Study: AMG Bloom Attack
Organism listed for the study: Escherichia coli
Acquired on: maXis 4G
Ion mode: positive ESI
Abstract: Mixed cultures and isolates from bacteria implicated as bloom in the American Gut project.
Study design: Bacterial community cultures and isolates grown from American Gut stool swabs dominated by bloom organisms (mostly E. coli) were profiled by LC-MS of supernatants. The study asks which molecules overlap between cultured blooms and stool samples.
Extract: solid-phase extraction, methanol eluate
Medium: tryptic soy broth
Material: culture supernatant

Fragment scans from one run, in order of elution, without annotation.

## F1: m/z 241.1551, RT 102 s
Product m/z	I(rel)
84.080	0.12
86.096	0.42
105.073	0.13
110.071	0.21
156.078	0.07
166.059	0.10
167.063	0.08
234.123	0.15
235.120	0.09
241.157	1.00

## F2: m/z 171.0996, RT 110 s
Product m/z	I(rel)
107.958	0.07
143.122	0.13
146.967	0.06
152.041	0.10
164.053	0.08
171.100	1.00

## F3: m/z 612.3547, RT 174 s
Product m/z	I(rel)
136.076	0.30
171.150	0.32
174.067	0.89
199.110	0.28
199.145	0.42
230.114	0.31
245.114	0.60
259.156	0.44
287.150	1.00
344.183	0.53

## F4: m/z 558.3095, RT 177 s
Product m/z	I(rel)
86.098	0.13
151.050	0.44
152.035	0.24
163.050	0.26
183.149	0.15
215.138	0.36
219.113	0.33
236.140	1.00
237.141	0.21
264.134	0.40

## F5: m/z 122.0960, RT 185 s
Product m/z	I(rel)
79.056	0.12
99.022	0.06
103.060	0.06
105.069	1.00
122.097	0.17

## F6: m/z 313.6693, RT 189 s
Product m/z	I(rel)
86.097	0.19
116.070	0.76
160.050	0.11
178.061	0.56
183.151	0.08
206.056	0.45
273.135	1.00
274.139	0.14
301.130	0.58
302.130	0.08

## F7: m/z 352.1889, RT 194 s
Product m/z	I(rel)
116.074	0.04
123.053	0.11
179.117	0.54
193.132	0.07
194.122	0.08
195.112	0.04
235.109	1.00
236.112	0.08
352.185	0.43

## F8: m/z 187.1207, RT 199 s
Product m/z	I(rel)
79.025	0.23
84.945	0.31
86.096	0.30
96.083	0.29
134.095	0.26
138.071	0.25
161.070	0.27
163.116	0.42
165.069	0.29
187.122	1.00

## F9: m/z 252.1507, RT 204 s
Product m/z	I(rel)
108.067	0.06
123.091	0.94
130.064	1.00
131.055	0.07
131.067	0.07
158.063	0.05
198.059	0.05
211.157	0.04
235.197	0.07
252.152	0.85

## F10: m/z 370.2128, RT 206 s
Product m/z	I(rel)
86.096	0.25
132.097	0.14
178.061	0.49
188.048	0.20
206.054	0.49
211.144	0.21
229.154	0.66
273.134	0.87
274.140	0.16
301.128	1.00

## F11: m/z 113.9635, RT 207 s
Product m/z	I(rel)
90.946	1.00
108.957	0.14
113.966	0.27

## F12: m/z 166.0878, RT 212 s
Product m/z	I(rel)
84.959	0.15
93.072	0.10
101.044	0.08
120.080	1.00
124.086	0.25
125.999	0.12
132.071	0.08
138.078	0.08
144.000	0.13
166.084	0.18

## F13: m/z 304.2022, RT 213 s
Product m/z	I(rel)
116.068	0.13
164.135	0.12
176.082	0.11
177.086	0.13
204.078	0.12
237.101	0.18
248.140	0.26
261.147	0.17
276.204	0.11
304.200	1.00

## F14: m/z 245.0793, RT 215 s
Product m/z	I(rel)
86.095	0.10
98.059	0.19
115.059	0.12
120.081	0.73
154.067	0.24
197.056	0.12
206.148	0.15
231.928	0.10
243.055	0.12
245.082	1.00

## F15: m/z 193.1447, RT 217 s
Product m/z	I(rel)
83.071	1.00
110.097	0.11
120.052	0.11
121.006	0.30
138.135	0.13
139.013	0.13
141.023	0.14
158.048	0.14
160.072	0.20
170.918	0.18

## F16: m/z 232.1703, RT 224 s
Product m/z	I(rel)
86.057	0.07
86.099	0.12
98.095	0.08
119.085	0.35
147.108	0.08
191.064	0.08
198.136	0.07
203.119	0.07
204.937	0.07
232.167	1.00

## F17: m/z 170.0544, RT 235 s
Product m/z	I(rel)
93.061	0.25
111.126	0.33
113.962	0.22
135.114	0.55
138.034	0.45
147.037	1.00
149.009	0.26
153.121	0.38
156.043	0.33
167.087	0.22

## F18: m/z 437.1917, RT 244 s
Product m/z	I(rel)
158.987	0.06
169.093	0.13
215.088	0.05
215.134	0.06
230.160	0.06
276.965	0.06
298.106	0.05
362.044	0.05
413.131	0.06
437.194	1.00

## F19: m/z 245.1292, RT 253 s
Product m/z	I(rel)
120.079	0.39
121.993	0.10
154.073	0.12
162.988	0.10
177.009	0.12
205.033	0.12
207.964	0.10
215.080	0.10
217.137	0.14
245.126	1.00

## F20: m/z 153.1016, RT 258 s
Product m/z	I(rel)
81.033	0.10
85.075	0.08
94.064	0.10
96.042	0.11
110.978	0.05
122.089	0.09
123.092	0.23
134.063	0.11
153.102	1.00

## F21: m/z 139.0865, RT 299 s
Product m/z	I(rel)
109.076	0.10
111.090	0.12
121.057	0.14
121.074	0.38
125.090	0.17
139.090	1.00

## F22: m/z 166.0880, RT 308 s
Product m/z	I(rel)
84.958	0.32
102.968	0.21
103.053	0.10
120.051	0.12
120.081	1.00
123.105	0.09
143.940	0.13
143.997	0.13
162.010	0.23
163.062	0.12

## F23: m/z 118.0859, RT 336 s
Product m/z	I(rel)
76.933	0.06
94.944	0.03
112.956	0.04
118.086	1.00

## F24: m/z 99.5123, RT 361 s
Product m/z	I(rel)
88.003	0.41
97.012	1.00
97.078	0.11
98.010	0.25

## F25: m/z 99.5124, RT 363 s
Product m/z	I(rel)
88.006	0.24
89.007	0.09
90.949	0.12
96.005	0.10
97.010	1.00
98.007	0.08

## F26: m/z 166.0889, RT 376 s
Product m/z	I(rel)
111.092	0.04
120.081	1.00
124.087	0.18
131.048	0.05
133.983	0.05
148.078	0.06
166.086	0.13

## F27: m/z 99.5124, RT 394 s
Product m/z	I(rel)
78.998	0.08
88.004	0.29
92.962	0.05
97.010	1.00
98.004	0.11

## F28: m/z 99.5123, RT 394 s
Product m/z	I(rel)
88.005	0.06
97.008	1.00
97.512	0.14
97.757	0.05
98.009	0.20
99.511	0.21

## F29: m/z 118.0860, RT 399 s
Product m/z	I(rel)
76.931	0.12
77.933	0.09
94.941	0.06
103.957	0.07
104.014	0.09
104.940	0.05
112.957	0.11
115.962	0.13
118.084	1.00

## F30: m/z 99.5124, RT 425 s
Product m/z	I(rel)
78.999	0.08
87.951	0.06
88.005	0.31
88.028	0.04
97.009	1.00
97.953	0.08
98.006	0.10

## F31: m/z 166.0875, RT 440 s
Product m/z	I(rel)
103.056	0.07
120.080	1.00
121.086	0.14
124.085	0.09
135.062	0.04
166.089	0.23

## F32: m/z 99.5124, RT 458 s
Product m/z	I(rel)
87.988	0.12
88.005	0.09
97.009	1.00
97.086	0.07

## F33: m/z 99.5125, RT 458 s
Product m/z	I(rel)
88.003	0.09
88.056	0.11
97.010	1.00
97.058	0.14

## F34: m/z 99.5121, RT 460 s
Product m/z	I(rel)
74.941	0.23
88.003	0.59
88.014	0.48
97.009	1.00
98.011	0.39

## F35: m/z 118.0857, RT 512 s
Product m/z	I(rel)
94.944	0.07
118.086	1.00

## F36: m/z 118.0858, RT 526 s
Product m/z	I(rel)
76.933	0.32
118.087	1.00

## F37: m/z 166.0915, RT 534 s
Product m/z	I(rel)
79.047	0.06
103.057	0.08
120.040	0.05
120.081	1.00
121.080	0.09
124.086	0.41
124.110	0.05
125.073	0.07
125.098	0.05
126.019	0.08

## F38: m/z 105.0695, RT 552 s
Product m/z	I(rel)
79.055	0.07
103.053	0.15
105.070	1.00

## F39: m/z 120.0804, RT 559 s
Product m/z	I(rel)
89.004	0.12
105.070	1.00
114.981	0.08
120.080	0.75

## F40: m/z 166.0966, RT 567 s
Product m/z	I(rel)
82.066	0.10
83.068	0.15
120.079	1.00
124.087	0.94
125.090	0.09
126.067	0.11
126.087	0.11
139.969	0.08
148.093	0.10
166.094	0.86

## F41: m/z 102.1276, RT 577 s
Product m/z	I(rel)
101.053	0.06
101.074	0.13
102.096	0.14
102.127	1.00

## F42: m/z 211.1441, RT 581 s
Product m/z	I(rel)
86.094	0.08
98.058	0.14
138.122	0.07
145.090	0.13
150.064	0.14
168.072	0.22
211.146	1.00

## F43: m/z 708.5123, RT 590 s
Product m/z	I(rel)
327.079	0.15
439.203	0.21
495.267	0.38
496.270	0.12
551.326	0.09
607.391	0.23
608.395	0.09
663.455	1.00
664.459	0.46
665.461	0.11

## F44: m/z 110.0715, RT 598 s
Product m/z	I(rel)
97.006	0.04
110.072	1.00

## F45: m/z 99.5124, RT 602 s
Product m/z	I(rel)
74.937	0.04
78.998	0.06
88.005	0.31
96.009	0.09
97.010	1.00
98.008	0.16

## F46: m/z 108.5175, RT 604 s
Product m/z	I(rel)
78.000	0.04
86.007	0.17
87.003	0.69
95.012	0.11
96.009	1.00
97.011	0.06
105.015	0.14

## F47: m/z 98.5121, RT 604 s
Product m/z	I(rel)
77.999	0.14
87.004	0.73
95.011	0.08
96.009	1.00
97.009	0.58

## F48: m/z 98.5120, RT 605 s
Product m/z	I(rel)
77.997	0.04
86.006	0.05
87.004	1.00
88.007	0.05
90.948	0.07
95.012	0.07
96.009	0.94

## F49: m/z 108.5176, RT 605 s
Product m/z	I(rel)
86.007	0.11
87.004	0.95
95.011	0.14
96.009	1.00
97.008	0.06
105.015	0.06

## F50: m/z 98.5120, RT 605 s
Product m/z	I(rel)
77.998	0.10
86.004	0.05
87.004	1.00
88.004	0.04
90.942	0.04
95.010	0.06
96.009	0.90
97.008	0.10

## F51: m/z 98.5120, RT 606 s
Product m/z	I(rel)
87.005	0.83
95.012	0.06
96.009	1.00
97.011	0.04

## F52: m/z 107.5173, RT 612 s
Product m/z	I(rel)
86.007	1.00
87.003	0.53
95.012	0.80
96.009	0.56
96.106	0.08
104.016	0.10
106.012	0.12

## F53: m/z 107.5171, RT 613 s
Product m/z	I(rel)
86.007	0.86
87.004	1.00
88.932	0.16
90.949	0.14
95.012	0.98
96.009	0.54
97.951	0.15
98.015	0.09
104.017	0.21
105.017	0.12

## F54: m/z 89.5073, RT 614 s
Product m/z	I(rel)
77.999	0.06
86.006	0.06
87.004	1.00

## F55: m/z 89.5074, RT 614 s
Product m/z	I(rel)
77.999	0.05
86.007	0.04
87.004	1.00

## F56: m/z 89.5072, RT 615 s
Product m/z	I(rel)
77.999	0.06
87.004	1.00

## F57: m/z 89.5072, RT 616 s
Product m/z	I(rel)
77.999	0.06
86.006	0.05
87.004	1.00

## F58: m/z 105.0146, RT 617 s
Product m/z	I(rel)
79.055	0.75
88.932	0.60
90.022	0.45
92.019	0.35
93.015	0.42
95.048	0.33
99.024	0.42
103.055	1.00

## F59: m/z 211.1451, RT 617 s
Product m/z	I(rel)
84.959	0.06
86.095	0.24
125.985	0.05
136.987	0.05
138.126	0.07
154.075	0.06
155.976	0.06
186.963	0.06
190.942	0.05
211.146	1.00

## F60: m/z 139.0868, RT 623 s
Product m/z	I(rel)
84.086	0.10
99.949	0.10
109.077	0.24
109.934	0.08
111.969	0.17
118.940	0.17
121.059	0.11
121.079	0.37
134.936	0.08
139.089	1.00

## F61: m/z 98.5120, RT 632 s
Product m/z	I(rel)
86.006	0.09
87.004	1.00
90.947	0.11
95.014	0.08
96.009	0.70
97.006	0.08

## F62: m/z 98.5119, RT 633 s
Product m/z	I(rel)
77.993	0.06
87.004	1.00
90.005	0.04
95.017	0.07
95.934	0.04
96.010	0.66
96.082	0.05
97.010	0.06

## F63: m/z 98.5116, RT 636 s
Product m/z	I(rel)
77.997	0.25
86.007	0.14
87.005	1.00
95.012	0.10
96.009	0.56
96.089	0.15

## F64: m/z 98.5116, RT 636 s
Product m/z	I(rel)
81.990	0.06
86.007	0.04
87.004	0.87
90.947	0.05
95.011	0.05
96.009	1.00

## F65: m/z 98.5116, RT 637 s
Product m/z	I(rel)
77.999	0.07
79.021	0.08
82.995	0.07
86.005	0.22
87.004	0.74
87.060	0.09
88.024	0.07
90.952	0.07
96.009	1.00
96.995	0.07

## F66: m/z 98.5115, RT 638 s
Product m/z	I(rel)
87.004	0.34
96.009	1.00

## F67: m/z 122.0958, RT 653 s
Product m/z	I(rel)
98.992	0.05
103.056	0.12
105.069	1.00
106.073	0.08
106.964	0.05
122.097	0.20

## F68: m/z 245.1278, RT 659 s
Product m/z	I(rel)
84.957	0.12
96.084	0.12
105.068	0.12
120.081	0.13
124.085	0.10
181.101	0.14
186.959	0.12
189.055	0.13
197.129	0.11
245.126	1.00

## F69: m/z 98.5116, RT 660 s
Product m/z	I(rel)
87.005	0.68
90.950	0.10
96.009	1.00

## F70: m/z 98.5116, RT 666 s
Product m/z	I(rel)
87.002	0.27
90.948	0.05
95.009	0.05
96.009	1.00

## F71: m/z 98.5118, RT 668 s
Product m/z	I(rel)
87.004	0.55
87.126	0.22
96.010	1.00
96.512	0.17
98.512	0.36

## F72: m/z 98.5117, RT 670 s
Product m/z	I(rel)
86.007	0.13
87.003	1.00
90.947	0.05
95.011	0.17
96.009	0.57
97.010	0.28

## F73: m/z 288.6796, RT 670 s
Product m/z	I(rel)
86.097	0.25
88.071	0.06
110.072	1.00
116.070	0.65
117.075	0.07
151.115	0.08
178.134	0.17
223.123	0.13
223.156	0.49
251.149	0.30

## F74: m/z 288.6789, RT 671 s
Product m/z	I(rel)
86.096	0.32
110.070	1.00
111.074	0.06
116.070	0.89
178.134	0.18
211.145	0.07
223.157	0.39
251.152	0.42
252.155	0.08

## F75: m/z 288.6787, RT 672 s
Product m/z	I(rel)
86.097	0.44
110.070	1.00
116.071	0.82
138.069	0.14
178.133	0.09
213.080	0.07
223.158	0.12
231.958	0.08
251.149	0.49
252.154	0.09

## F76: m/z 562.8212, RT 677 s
Product m/z	I(rel)
118.085	0.24
167.116	0.29
171.148	0.65
199.146	0.36
217.133	0.45
227.102	0.28
245.128	0.24
340.689	0.30
342.184	0.25
344.182	1.00

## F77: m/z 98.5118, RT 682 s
Product m/z	I(rel)
81.018	0.06
87.006	0.26
88.953	0.07
95.010	0.11
96.010	1.00

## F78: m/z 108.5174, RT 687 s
Product m/z	I(rel)
87.003	0.76
90.905	0.10
93.995	0.08
95.011	0.10
96.008	1.00
97.013	0.08
105.015	0.33

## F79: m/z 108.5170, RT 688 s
Product m/z	I(rel)
78.000	0.11
82.993	0.08
86.011	0.19
87.003	1.00
95.014	0.18
96.010	0.53
96.116	0.08
97.018	0.12
105.008	0.07
106.011	0.08

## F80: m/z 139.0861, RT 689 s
Product m/z	I(rel)
93.047	0.05
94.067	0.06
98.985	0.04
109.072	0.14
111.091	0.10
116.968	0.05
117.951	0.07
121.086	0.11
139.087	1.00

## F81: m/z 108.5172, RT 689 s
Product m/z	I(rel)
85.006	0.04
87.005	0.62
90.953	0.05
96.010	1.00
105.013	0.11
106.016	0.05

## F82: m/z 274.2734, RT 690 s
Product m/z	I(rel)
88.076	0.16
99.080	0.09
121.065	0.11
183.006	0.05
256.263	0.06
274.272	1.00

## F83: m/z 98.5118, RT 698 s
Product m/z	I(rel)
87.003	0.59
87.124	0.13
95.011	0.05
96.010	1.00
97.009	0.37

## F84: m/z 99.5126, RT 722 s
Product m/z	I(rel)
76.931	0.05
89.001	0.05
96.009	0.11
97.009	1.00
98.008	0.10

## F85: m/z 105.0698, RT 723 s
Product m/z	I(rel)
97.008	0.08
105.070	1.00

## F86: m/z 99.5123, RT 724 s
Product m/z	I(rel)
74.936	0.04
78.986	0.04
87.006	0.18
88.007	0.22
89.002	0.05
96.009	0.04
97.011	1.00
98.004	0.05

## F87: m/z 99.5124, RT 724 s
Product m/z	I(rel)
78.998	0.05
87.009	0.05
88.004	0.18
96.010	0.08
97.011	1.00

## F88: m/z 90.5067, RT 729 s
Product m/z	I(rel)
88.004	1.00

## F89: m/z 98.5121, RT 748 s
Product m/z	I(rel)
87.004	0.69
95.012	0.11
95.873	0.04
96.010	1.00

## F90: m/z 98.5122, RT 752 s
Product m/z	I(rel)
78.001	0.05
87.003	0.80
90.943	0.04
95.010	0.05
96.009	1.00
97.010	0.07

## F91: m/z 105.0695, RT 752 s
Product m/z	I(rel)
77.035	0.06
79.052	0.11
81.033	0.05
103.051	0.06
105.071	1.00

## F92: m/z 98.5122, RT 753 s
Product m/z	I(rel)
78.000	0.05
86.004	0.08
87.004	1.00
96.009	0.89

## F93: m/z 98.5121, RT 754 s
Product m/z	I(rel)
78.002	0.05
82.998	0.04
86.005	0.08
87.004	0.75
88.020	0.04
95.011	0.08
95.980	0.05
96.009	1.00

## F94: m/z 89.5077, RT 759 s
Product m/z	I(rel)
77.999	0.08
87.005	1.00

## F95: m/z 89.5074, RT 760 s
Product m/z	I(rel)
77.999	0.12
86.006	0.05
87.005	1.00

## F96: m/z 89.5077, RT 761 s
Product m/z	I(rel)
77.999	0.10
87.005	1.00
87.115	0.04

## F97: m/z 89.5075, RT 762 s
Product m/z	I(rel)
86.007	0.06
87.004	1.00

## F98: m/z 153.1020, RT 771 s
Product m/z	I(rel)
92.899	0.08
110.072	0.07
112.956	0.13
123.090	0.17
124.097	0.09
131.973	0.15
133.958	0.09
148.977	0.10
151.032	0.10
153.104	1.00

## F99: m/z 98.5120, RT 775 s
Product m/z	I(rel)
77.003	0.10
78.001	0.11
87.004	0.78
95.011	0.07
95.980	0.08
96.009	1.00
96.948	0.06
97.009	0.11

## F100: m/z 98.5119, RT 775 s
Product m/z	I(rel)
82.029	0.05
86.005	0.06
87.003	0.97
90.948	0.10
95.012	0.06
96.009	1.00
